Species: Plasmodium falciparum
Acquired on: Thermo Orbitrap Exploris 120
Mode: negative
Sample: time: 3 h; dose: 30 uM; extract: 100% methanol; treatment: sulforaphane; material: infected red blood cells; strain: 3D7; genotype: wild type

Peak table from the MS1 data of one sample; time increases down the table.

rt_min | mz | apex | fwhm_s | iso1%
14.09 | 166.984 | 1.8e5 | 45 | -
14.09 | 713.474 | 1.5e5 | 35 | -
14.10 | 240.890 | 9.5e4 | 9 | -
14.10 | 296.856 | 6.5e4 | 8 | -
14.10 | 174.918 | 6.0e4 | 10 | -
14.12 | 204.913 | 2.1e5 | 12 | -
14.12 | 490.306 | 1.6e5 | 36 | 20
14.12 | 326.851 | 1.4e5 | 8 | -
14.12 | 715.471 | 5.9e4 | 13 | -
14.13 | 138.941 | 1.3e5 | 15 | -
14.13 | 382.818 | 8.6e4 | 8 | -
14.15 | 260.880 | 2.5e5 | 8 | -
14.15 | 464.764 | 6.4e4 | 7 | -
14.17 | 220.887 | 5.0e5 | 13 | -
14.17 | 342.825 | 1.8e5 | 9 | -
14.17 | 256.864 | 1.1e5 | 10 | -
14.17 | 103.004 | 8.1e4 | 33 | -
14.17 | 222.885 | 6.3e4 | 13 | -
14.17 | 451.345 | 6.1e4 | 43 | -
14.18 | 195.906 | 3.6e5 | 5 | -
14.18 | 570.268 | 2.7e5 | 4 | -
14.18 | 118.918 | 1.3e5 | 4 | -
14.18 | 398.792 | 1.1e5 | 9 | -
14.18 | 399.250 | 1.0e5 | 89 | 28
14.18 | 192.911 | 7.8e4 | 5 | -
14.18 | 571.254 | 7.5e4 | 5 | -
14.18 | 312.830 | 6.1e4 | 8 | -
14.20 | 320.843 | 6.5e4 | 13 | -
14.21 | 276.854 | 3.7e5 | 13 | -
14.21 | 278.852 | 8.1e4 | 13 | -
14.23 | 272.838 | 1.2e5 | 12 | -
14.23 | 480.737 | 1.1e5 | 8 | -
14.23 | 360.797 | 9.7e4 | 14 | -
14.23 | 416.764 | 7.2e4 | 14 | -
14.24 | 358.799 | 3.3e5 | 13 | -
14.24 | 414.766 | 1.8e5 | 14 | -
14.26 | 458.756 | 6.9e4 | 13 | -
14.27 | 634.624 | 8.1e4 | 16 | -
14.29 | 496.712 | 2.1e5 | 13 | -
14.29 | 498.710 | 9.3e4 | 13 | -
14.29 | 596.669 | 8.3e4 | 13 | -
14.29 | 93.020 | 6.8e4 | 7 | -
14.29 | 696.624 | 5.9e4 | 6 | -
14.30 | 658.669 | 5.7e4 | 12 | -
14.35 | 93.020 | 7.3e4 | 6 | -
14.35 | 451.349 | 7.3e4 | 55 | -
14.37 | 451.308 | 6.9e4 | 64 | -
14.38 | 165.041 | 1.8e5 | 44 | -
14.41 | 679.504 | 2.2e5 | 37 | -
14.41 | 575.685 | 1.1e5 | 23 | -
14.41 | 763.575 | 7.3e4 | 22 | -
14.43 | 694.619 | 1.2e5 | 22 | -
14.43 | 378.769 | 6.9e4 | 30 | -
14.44 | 474.730 | 4.4e5 | 32 | -
14.44 | 75.278 | 1.1e5 | 38 | -
14.44 | 775.598 | 6.5e4 | 16 | -
14.46 | 576.684 | 1.5e5 | 28 | 16
14.46 | 525.707 | 8.7e4 | 24 | -
14.46 | 93.020 | 6.4e4 | 5 | -
14.47 | 430.740 | 6.3e5 | 30 | -
14.47 | 436.774 | 5.1e5 | 32 | -
14.47 | 294.826 | 4.3e5 | 30 | -
14.47 | 226.164 | 3.2e5 | 116 | -
14.47 | 574.686 | 3.2e5 | 27 | -
14.47 | 674.642 | 2.9e5 | 28 | -
14.47 | 536.730 | 2.5e5 | 32 | -
14.47 | 712.598 | 2.4e5 | 26 | 47
14.47 | 338.815 | 2.2e5 | 31 | -
14.47 | 890.465 | 1.3e5 | 24 | -
14.47 | 119.002 | 1.0e5 | 20 | -
14.47 | 624.664 | 1.0e5 | 19 | -
14.47 | 593.663 | 9.7e4 | 20 | -
14.47 | 594.663 | 9.6e4 | 25 | -
14.47 | 141.974 | 9.6e4 | 19 | -
14.47 | 788.509 | 9.6e4 | 25 | -
14.47 | 240.857 | 8.7e4 | 19 | -
14.47 | 744.597 | 8.7e4 | 14 | -
14.47 | 398.818 | 8.5e4 | 22 | -
14.47 | 613.641 | 8.1e4 | 19 | -
14.47 | 764.575 | 7.6e4 | 18 | -
14.47 | 651.597 | 6.4e4 | 11 | -
14.47 | 795.575 | 6.3e4 | 17 | -
14.47 | 864.531 | 6.1e4 | 16 | -
14.47 | 895.532 | 5.9e4 | 11 | -
14.47 | 140.979 | 5.7e4 | 19 | -
14.49 | 663.619 | 1.3e5 | 16 | -
14.49 | 254.872 | 1.1e5 | 22 | -
14.49 | 814.553 | 1.1e5 | 23 | -
14.49 | 570.650 | 7.9e4 | 26 | -
14.49 | 1026.378 | 7.5e4 | 21 | -
14.49 | 762.576 | 7.3e4 | 20 | -
14.49 | 1028.377 | 7.0e4 | 22 | -
14.50 | 118.958 | 4.1e5 | 24 | -
14.50 | 172.926 | 1.7e5 | 20 | -
14.50 | 750.554 | 1.6e5 | 26 | 45
14.50 | 812.554 | 1.1e5 | 25 | -
14.50 | 210.882 | 9.6e4 | 24 | -
14.50 | 790.508 | 7.8e4 | 26 | -
14.50 | 783.552 | 6.8e4 | 20 | -
14.50 | 913.512 | 6.2e4 | 20 | -
